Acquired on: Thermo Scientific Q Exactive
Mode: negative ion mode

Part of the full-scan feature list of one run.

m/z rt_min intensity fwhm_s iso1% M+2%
144.030 6.49 3.5e4 14 - -
117.060 6.50 6.0e4 4 - -
246.005 6.50 3.6e4 5 - -
124.007 6.51 7.4e4 7 - -
154.942 6.51 6.3e4 25 - -
201.113 6.52 7.2e4 7 - -
183.898 6.52 6.6e4 9 - -
181.014 6.52 5.4e4 10 - -
152.986 6.52 5.1e4 7 - -
204.971 6.53 1.1e5 15 - -
83.001 6.53 5.7e4 32 - -
137.905 6.54 7.1e4 14 - -
147.030 6.55 3.1e5 16 - -
116.035 6.55 9.8e4 28 - -
228.932 6.55 5.9e4 59 - -
212.093 6.55 5.2e4 10 - -
294.904 6.55 3.5e4 58 - -
188.939 6.55 3.1e4 32 - -
134.866 6.56 2.6e5 17 - -
227.937 6.56 2.2e5 5 - -
128.940 6.56 6.1e4 14 - -
105.039 6.56 5.8e4 4 - -
132.982 6.56 3.4e4 18 - -
140.964 6.57 8.1e4 2 - -
202.072 6.57 3.9e4 7 - -
174.932 6.57 3.3e4 26 - -
162.960 6.58 8.4e4 58 - -
83.050 6.58 5.0e4 10 - -
166.996 6.59 1.1e5 7 - -
248.999 6.59 5.3e4 6 - -
100.041 6.59 3.3e4 9 - -
144.030 6.60 4.5e4 10 - -
140.036 6.61 1.0e5 7 - -
96.046 6.61 8.5e4 5 - -
184.025 6.61 6.7e4 6 - -
101.057 6.61 3.9e4 6 - -
182.010 6.62 5.9e4 7 - -
83.049 6.62 5.4e4 35 - -
94.030 6.63 7.6e4 11 - -
105.019 6.63 4.3e4 13 - -
